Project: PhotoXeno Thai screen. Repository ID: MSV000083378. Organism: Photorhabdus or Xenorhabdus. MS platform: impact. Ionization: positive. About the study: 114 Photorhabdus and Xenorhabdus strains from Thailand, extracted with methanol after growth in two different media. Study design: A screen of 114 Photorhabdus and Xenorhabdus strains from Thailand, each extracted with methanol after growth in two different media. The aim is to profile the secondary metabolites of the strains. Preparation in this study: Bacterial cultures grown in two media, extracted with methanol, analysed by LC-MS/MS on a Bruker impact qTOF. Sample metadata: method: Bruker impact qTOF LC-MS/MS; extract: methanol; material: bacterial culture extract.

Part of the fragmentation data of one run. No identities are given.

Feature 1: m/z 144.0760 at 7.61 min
99.990  9%
102.048  6%
103.005  3%
103.053  49%
103.071  10%
103.951  6%
104.049  5%
104.083  4%
105.056  7%
115.053  74%
116.057  10%
117.057  100%
117.070  23%
117.098  15%
118.061  17%
119.000  9%
120.056  23%
126.969  10%
127.053  12%
128.054  9%
129.043  7%
131.964  4%
132.067  7%
133.956  16%
136.915  8%
140.049  9%
142.027  8%
142.065  9%

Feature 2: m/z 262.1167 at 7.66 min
95.085  24%
97.101  12%
99.013  14%
101.041  13%
101.948  17%
105.028  19%
105.070  100%
107.050  28%
112.086  25%
114.088  12%
122.056  12%
129.065  12%
131.043  12%
144.079  15%
149.059  15%
155.071  12%
159.059  14%
170.086  12%
172.103  15%
173.016  14%
175.975  21%
177.065  15%
189.087  13%
190.075  12%
192.090  13%
193.046  14%
200.148  28%
207.035  20%
209.098  12%
212.109  20%
220.152  12%
236.136  15%
242.190  41%
251.226  16%
259.113  12%
262.119  30%

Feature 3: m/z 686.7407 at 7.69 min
102.067  44%
113.060  5%
117.090  10%
124.080  53%
131.070  8%
133.085  100%
134.088  6%
144.076  21%
146.093  44%
149.085  4%
155.099  28%
161.117  5%
166.089  30%
168.106  19%
175.096  5%
177.113  55%
178.117  7%
187.095  4%
188.103  27%
190.120  18%
193.111  6%
199.126  24%
210.117  13%
212.134  10%
221.139  22%
222.141  4%
232.130  14%
240.140  6%
243.151  17%
254.142  7%
265.164  19%
276.157  8%
309.169  5%
309.190  7%
345.232  12%
353.221  4%

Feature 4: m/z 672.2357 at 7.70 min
102.066  57%
111.072  4%
113.059  5%
115.074  3%
117.089  7%
122.066  3%
124.080  57%
131.068  6%
133.085  100%
134.089  7%
144.077  35%
146.093  27%
151.060  4%
155.100  10%
159.100  4%
164.097  3%
166.090  24%
168.106  8%
177.112  47%
178.116  5%
188.104  13%
190.120  5%
193.110  3%
199.125  4%
201.112  3%
210.113  7%
221.138  9%
232.130  8%
235.792  5%
240.140  4%
254.140  11%
265.143  4%
276.157  5%
287.145  4%
367.134  3%
375.197  5%

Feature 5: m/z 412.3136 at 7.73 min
95.084  1%
129.101  5%
155.142  2%
253.017  1%
257.199  1%
271.031  1%
331.035  1%
349.258  1%
354.932  1%
355.264  2%
355.929  1%
359.937  1%
360.938  4%
361.275  2%
391.298  1%
396.971  1%
397.308  1%
400.974  1%
401.973  1%
405.970  1%
406.312  5%
406.976  4%
407.310  2%
408.303  1%
412.316  100%

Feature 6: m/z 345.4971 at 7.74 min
95.083  29%
112.085  28%
114.102  58%
115.084  20%
127.039  15%
129.101  86%
144.081  100%
145.083  14%
155.070  61%
155.141  37%
173.079  15%
187.086  28%
225.002  15%
268.994  20%
287.005  18%
304.138  18%
311.210  25%
311.245  39%
328.993  15%
338.749  26%
340.997  32%
341.249  37%

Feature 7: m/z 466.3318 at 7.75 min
102.067  29%
124.080  27%
133.085  26%
146.092  23%
155.098  9%
177.112  23%
259.219  6%
390.936  6%
412.317  19%
412.653  12%
437.994  11%
438.320  58%
438.654  40%
438.987  29%
439.322  8%
441.988  9%
442.322  22%
442.655  11%
442.987  10%
443.316  8%
447.659  17%
447.995  15%
448.325  100%
448.657  91%
448.995  40%
449.329  11%
453.668  7%
454.328  54%
454.660  42%
454.989  15%
460.332  37%
460.666  24%
461.000  24%
464.353  7%
464.673  10%
466.332  34%

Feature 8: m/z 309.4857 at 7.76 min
95.084  22%
101.106  8%
105.068  9%
129.102  100%
130.105  8%
136.973  7%
155.142  24%
257.196  13%
272.201  11%
279.865  9%
304.986  7%

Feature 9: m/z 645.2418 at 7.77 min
102.066  74%
111.072  3%
113.059  3%
115.075  6%
117.090  10%
124.080  55%
131.069  6%
133.085  100%
134.089  6%
144.077  20%
146.094  36%
155.098  16%
159.100  3%
160.043  2%
166.091  19%
168.107  13%
175.098  3%
177.112  41%
178.115  4%
188.103  13%
190.120  5%
199.124  6%
210.116  10%
221.136  5%
232.129  5%
242.194  3%
243.151  3%
254.142  6%
265.165  5%
375.200  3%
412.319  2%
617.971  3%
618.477  3%

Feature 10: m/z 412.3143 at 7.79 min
95.084  1%
129.101  3%
136.042  1%
155.143  2%
253.022  1%
257.198  1%
336.915  1%
349.262  1%
354.934  1%
355.264  2%
360.939  4%
361.273  2%
396.969  1%
397.307  1%
400.972  1%
401.303  1%
406.314  4%
406.976  5%
407.310  1%
412.317  100%

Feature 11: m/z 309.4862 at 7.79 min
95.085  20%
97.100  10%
105.069  9%
129.102  100%
136.974  12%
144.079  24%
155.142  26%
222.161  9%
257.199  12%
272.201  13%
274.189  8%
279.866  8%

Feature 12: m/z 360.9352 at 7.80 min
100.075  74%
129.102  22%
130.106  17%
132.064  43%
144.081  24%
145.082  11%
155.070  10%
171.149  79%
172.154  12%
215.121  25%
220.091  11%
232.155  47%
242.195  16%
285.038  54%
286.202  48%
308.222  12%
329.977  11%
333.992  10%
334.989  9%
335.990  11%
336.985  15%
339.986  14%
344.729  11%
344.991  32%
345.245  12%
346.085  11%
349.006  11%
354.929  12%
355.269  20%
355.771  10%
357.204  10%
358.198  12%
358.289  100%
359.294  21%

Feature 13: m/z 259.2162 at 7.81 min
95.085  20%
98.082  10%
100.076  7%
101.949  19%
105.067  11%
106.068  23%
109.100  9%
117.069  11%
132.965  6%
133.022  6%
134.956  24%
143.072  8%
144.080  31%
145.083  12%
150.964  7%
154.158  11%
167.074  8%
168.134  6%
176.068  7%
179.967  6%
181.132  7%
188.148  6%
191.084  7%
194.074  7%
197.084  7%
199.170  24%
207.038  7%
211.170  9%
211.216  13%
212.218  10%
220.087  9%
238.066  7%
242.193  100%
243.196  9%
244.186  9%
259.218  46%

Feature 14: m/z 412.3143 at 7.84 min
95.084  2%
109.001  1%
109.101  1%
129.102  4%
136.041  1%
155.142  2%
257.201  1%
271.033  1%
274.147  2%
290.179  1%
349.263  1%
354.935  1%
355.264  1%
360.938  3%
361.271  2%
399.968  1%
400.304  1%
400.972  1%
405.976  3%
406.313  4%
406.979  3%
407.311  1%
412.317  100%

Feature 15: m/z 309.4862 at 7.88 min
95.085  31%
101.106  8%
129.102  100%
136.973  28%
144.081  21%
155.143  23%
197.103  9%
214.162  23%
257.198  11%
274.190  12%
279.864  21%
280.200  17%
285.875  9%

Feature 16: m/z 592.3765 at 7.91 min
102.066  76%
110.059  5%
111.072  5%
113.059  4%
115.075  3%
117.091  11%
124.080  67%
128.070  13%
129.090  4%
130.086  3%
131.070  5%
133.085  100%
134.089  5%
144.076  15%
146.093  28%
155.099  11%
166.090  14%
168.107  8%
177.112  33%
188.103  11%
190.120  7%
199.125  3%
210.117  6%
221.138  7%
225.124  9%
232.129  5%
255.134  6%
282.144  3%
508.339  17%
509.341  6%
520.337  6%
538.347  16%
539.351  6%
574.368  8%
575.370  4%
592.378  17%

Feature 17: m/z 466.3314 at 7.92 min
102.066  15%
124.080  13%
133.087  11%
155.099  5%
177.112  8%
412.318  13%
412.651  9%
412.987  5%
423.315  5%
432.979  6%
437.991  7%
438.319  42%
438.657  25%
438.990  9%
439.325  6%
442.321  12%
442.654  11%
442.988  8%
447.657  5%
448.324  100%
448.660  66%
448.993  28%
449.326  9%
452.994  10%
453.326  7%
453.661  6%
453.994  8%
454.328  37%
454.662  46%
454.996  14%
455.325  10%
460.331  25%
460.667  13%
460.998  8%
464.674  6%
466.335  21%

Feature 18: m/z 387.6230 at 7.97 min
95.085  7%
97.100  7%
105.067  7%
128.069  5%
129.101  46%
130.109  9%
134.028  8%
134.955  15%
134.978  16%
136.041  6%
136.973  100%
139.092  5%
140.967  8%
144.079  11%
149.022  26%
168.141  7%
174.091  6%
175.008  7%
178.947  21%
191.117  6%
211.108  6%
214.987  20%
215.994  6%
230.962  14%
235.049  8%
238.154  5%
238.213  6%
248.971  8%
271.031  8%
308.974  6%
310.199  5%
325.283  10%
349.999  8%
368.264  6%
379.261  6%
385.263  7%

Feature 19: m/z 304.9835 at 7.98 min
95.053  4%
95.084  15%
97.063  5%
97.075  3%
97.100  4%
98.058  3%
101.106  4%
105.069  10%
107.084  4%
111.081  4%
112.085  11%
113.108  5%
114.100  3%
115.086  16%
129.067  3%
129.102  100%
130.050  6%
130.105  6%
136.974  14%
139.086  4%
140.082  4%
144.078  3%
146.129  4%
148.059  6%
154.158  3%
155.082  6%
155.141  3%
157.108  6%
191.119  3%
195.149  5%
197.104  9%
205.133  8%
214.129  3%
222.160  5%
257.197  7%
268.174  5%

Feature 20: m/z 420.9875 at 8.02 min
95.084  3%
116.070  2%
129.102  7%
149.023  6%
155.143  2%
304.137  2%
354.931  2%
355.262  2%
360.942  2%
369.942  2%
370.280  2%
399.970  2%
400.971  2%
405.975  3%
406.312  10%
406.978  2%
410.314  2%
411.316  3%
412.314  4%
412.654  3%
414.982  4%
415.316  5%
416.990  11%
417.321  9%
417.653  6%
417.990  4%
418.301  2%
419.315  2%
420.988  100%

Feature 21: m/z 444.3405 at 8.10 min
95.051  10%
97.099  14%
102.066  13%
113.069  11%
124.081  18%
129.102  100%
130.085  73%
130.103  12%
132.068  9%
133.086  10%
135.115  18%
136.974  10%
143.117  9%
144.080  68%
147.112  99%
155.097  10%
157.117  12%
175.089  9%
218.150  14%
225.000  10%
247.145  12%
257.199  11%
268.183  12%
270.243  18%
298.266  9%
351.253  10%
355.070  25%
355.264  11%
382.245  9%
400.320  11%
406.311  31%
410.990  14%
420.988  15%
426.338  10%
442.304  19%
444.342  72%

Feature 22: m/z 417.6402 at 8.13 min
129.102  5%
349.258  2%
349.923  3%
355.262  19%
355.934  5%
400.310  7%
400.974  10%
401.307  3%
406.313  100%
406.982  30%
407.314  7%
407.653  2%
410.987  5%
411.319  3%
414.987  4%
415.316  3%

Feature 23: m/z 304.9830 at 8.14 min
95.085  10%
129.102  100%
136.974  26%
258.201  8%
270.863  11%
279.711  8%
285.877  11%
303.194  11%

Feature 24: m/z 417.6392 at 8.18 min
129.101  3%
149.024  2%
349.260  6%
349.924  2%
355.262  24%
355.930  7%
394.969  4%
400.308  6%
400.973  10%
401.306  3%
405.980  3%
406.313  100%
406.981  29%
407.315  5%
410.781  2%
410.986  4%
414.985  3%
415.316  5%
415.653  4%

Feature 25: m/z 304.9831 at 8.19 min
95.084  28%
129.102  100%
130.104  13%
135.116  15%
136.973  36%
144.079  21%
155.143  19%
186.124  13%
257.198  20%
264.852  15%
265.188  15%
270.864  37%

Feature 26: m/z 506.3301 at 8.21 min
99.079  12%
102.036  5%
102.066  100%
115.085  5%
116.069  5%
124.080  56%
129.101  16%
130.064  13%
131.063  7%
133.085  88%
134.028  5%
138.029  6%
144.076  26%
146.092  33%
149.083  6%
155.083  10%
155.097  9%
158.092  5%
166.091  7%
168.106  11%
175.089  8%
175.118  8%
177.113  19%
178.115  10%
190.119  5%
221.138  5%
243.141  4%
272.169  5%
284.869  4%
292.213  5%
390.975  6%
405.289  5%
406.651  6%
472.689  12%
503.316  4%
506.335  32%

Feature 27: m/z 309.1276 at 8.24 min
95.047  3%
95.059  3%
95.084  3%
101.106  2%
102.089  2%
105.069  2%
107.084  2%
109.099  3%
111.092  2%
112.086  6%
115.085  3%
116.016  3%
127.084  2%
129.101  45%
130.104  3%
136.973  8%
139.087  4%
140.082  4%
155.081  2%
157.107  2%
177.138  2%
195.149  3%
197.102  4%
205.133  6%
212.177  2%
214.131  3%
222.159  4%
223.094  4%
240.169  3%
257.200  3%
264.858  4%
279.867  2%
295.705  2%
304.219  2%
307.235  3%
309.131  100%

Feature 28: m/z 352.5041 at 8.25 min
95.085  31%
129.101  77%
286.201  40%
292.188  53%
293.703  85%
298.207  62%
305.868  51%
306.204  35%
315.871  100%
316.204  26%
324.740  47%
331.992  68%
332.191  25%
332.242  43%
335.998  25%
336.250  53%
336.746  29%
336.998  25%
340.738  28%
344.991  26%
345.242  24%
348.004  36%
348.253  42%

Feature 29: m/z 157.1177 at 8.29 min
95.072  11%
96.960  7%
97.939  6%
98.990  9%
100.988  9%
102.091  4%
103.053  14%
104.978  9%
105.069  17%
106.999  16%
111.046  8%
115.040  14%
115.054  33%
116.057  31%
116.973  9%
117.069  54%
119.925  4%
126.968  14%
127.053  14%
128.061  30%
129.070  7%
130.062  9%
132.051  6%
132.080  11%
140.929  6%
142.066  8%
143.073  31%
144.042  12%
144.082  100%
144.120  10%
145.053  6%
146.059  13%
149.960  9%
153.139  5%
155.077  8%

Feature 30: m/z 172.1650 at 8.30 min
97.063  7%
98.098  5%
99.077  4%
100.073  8%
100.926  5%
101.039  4%
102.014  4%
102.091  100%
102.115  4%
105.042  6%
106.997  5%
111.080  6%
115.054  13%
116.005  5%
116.048  4%
116.105  53%
117.056  3%
117.069  8%
118.064  4%
123.958  4%
125.002  3%
126.048  5%
126.966  7%
128.063  6%
129.070  13%
130.009  4%
130.064  9%
130.118  9%
131.083  8%
131.105  3%
133.973  4%
139.040  9%
142.049  7%
144.082  4%
153.899  6%
155.063  5%

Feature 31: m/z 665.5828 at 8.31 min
99.079  4%
102.066  63%
111.071  5%
113.059  8%
115.074  3%
117.090  14%
122.063  2%
124.080  70%
131.070  8%
133.085  100%
134.089  6%
135.100  3%
144.076  16%
146.093  30%
155.099  20%
157.122  4%
159.103  3%
166.090  19%
168.107  11%
175.096  4%
177.112  40%
178.113  5%
188.103  10%
190.121  6%
191.768  3%
193.111  4%
199.124  7%
207.787  2%
210.116  7%
221.138  10%
232.129  6%
246.135  7%
254.143  5%
265.164  2%
662.771  3%
665.579  2%

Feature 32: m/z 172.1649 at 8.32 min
95.084  10%
96.041  3%
97.063  12%
97.087  3%
97.103  3%
100.075  3%
102.046  3%
102.090  100%
102.121  2%
103.094  3%
108.016  4%
109.100  4%
116.001  4%
116.046  2%
116.106  28%
117.069  2%
117.108  4%
124.965  2%
125.001  3%
128.060  12%
128.146  3%
129.044  2%
129.068  6%
129.954  3%
130.003  2%
130.123  6%
132.101  2%
132.996  2%
133.069  3%
143.074  3%
146.070  4%
146.957  3%
155.056  4%
160.096  2%
165.949  3%

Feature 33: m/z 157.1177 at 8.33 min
97.074  7%
97.992  15%
100.942  8%
102.044  12%
104.938  6%
104.995  10%
105.069  16%
106.069  12%
106.993  35%
107.010  13%
107.996  15%
114.132  9%
115.055  28%
116.060  14%
116.977  7%
117.058  41%
117.944  9%
117.978  12%
121.065  6%
123.982  13%
127.055  15%
128.060  31%
129.041  11%
130.063  12%
131.048  8%
141.146  8%
141.971  17%
142.064  22%
143.073  44%
143.929  8%
144.019  6%
144.080  100%
145.061  9%
146.073  20%
154.063  11%
155.061  21%

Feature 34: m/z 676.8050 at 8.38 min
99.079  11%
102.067  58%
111.072  3%
113.059  5%
115.074  5%
117.091  16%
122.062  3%
124.080  54%
131.070  10%
133.085  100%
134.089  6%
144.077  23%
146.093  30%
155.099  11%
157.085  3%
157.122  5%
159.101  3%
165.082  2%
166.090  22%
168.106  13%
175.096  5%
177.112  46%
178.112  3%
188.103  14%
190.120  5%
193.113  3%
199.126  5%
200.121  4%
207.787  3%
210.117  7%
212.135  3%
221.118  3%
221.139  6%
222.139  3%
232.129  6%
254.143  3%

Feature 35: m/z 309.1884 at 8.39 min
95.084  4%
115.086  3%
117.070  4%
129.101  14%
136.974  4%
143.072  5%
144.080  100%
155.060  3%
171.186  32%
197.102  3%

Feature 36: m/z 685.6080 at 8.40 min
99.079  8%
102.066  64%
111.072  3%
113.059  8%
115.075  5%
117.090  14%
124.080  56%
131.070  7%
133.086  100%
134.088  5%
144.076  26%
146.093  26%
149.084  3%
155.098  16%
157.086  3%
157.121  4%
166.090  18%
168.107  10%
175.096  5%
177.112  41%
178.115  3%
188.103  14%
190.121  6%
193.112  3%
199.125  6%
200.122  2%
210.115  7%
212.133  4%
221.138  11%
222.136  2%
232.131  6%
235.793  2%
243.153  2%
254.143  5%
265.144  3%
683.221  2%

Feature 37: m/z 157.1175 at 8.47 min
95.972  5%
99.092  5%
100.943  9%
102.012  5%
102.026  9%
103.059  14%
105.069  6%
106.999  21%
109.074  7%
114.125  7%
115.053  33%
116.048  21%
116.978  21%
117.057  51%
117.074  9%
117.935  9%
118.061  6%
120.975  6%
120.998  12%
123.096  6%
127.054  12%
128.051  15%
130.964  9%
133.079  11%
136.107  5%
139.002  6%
143.074  46%
143.096  5%
143.983  8%
144.080  100%
145.051  7%
145.084  7%
146.069  8%
147.077  9%
154.133  6%
155.061  11%

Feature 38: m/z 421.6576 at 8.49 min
95.084  2%
127.148  1%
129.102  4%
132.066  1%
133.085  1%
149.024  2%
155.142  2%
211.133  1%
355.261  2%
358.260  1%
363.934  3%
364.273  1%
364.943  1%
370.284  4%
370.952  1%
400.974  1%
401.307  1%
406.315  8%
406.982  6%
407.317  2%
409.310  1%
410.779  1%
410.985  9%
411.320  5%
411.656  2%
414.985  10%
415.320  5%
415.658  7%
415.988  6%
416.320  5%
416.653  2%
417.978  3%
418.312  4%
419.293  1%
421.661  100%

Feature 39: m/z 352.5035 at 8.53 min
95.084  23%
122.063  41%
124.062  16%
129.100  69%
144.081  21%
155.143  23%
228.140  24%
246.132  19%
294.213  18%
301.210  17%
302.715  18%
336.251  18%
336.746  40%
340.743  27%
340.997  25%
343.233  17%
343.748  18%
348.007  36%
348.254  100%

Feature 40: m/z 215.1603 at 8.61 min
95.084  100%
98.059  80%
101.026  48%
102.035  63%
103.041  23%
104.031  26%
107.887  19%
112.025  22%
112.046  19%
112.114  20%
113.084  29%
114.037  97%
114.090  54%
121.086  20%
127.053  27%
127.073  27%
129.098  34%
132.079  24%
134.039  33%
136.965  38%
138.127  23%
140.147  28%
146.035  31%
154.069  39%
157.079  30%
159.055  25%
161.061  21%
168.064  26%
170.109  20%
170.918  19%
183.149  41%
185.098  27%
191.081  28%
211.144  23%
212.138  20%
213.159  20%
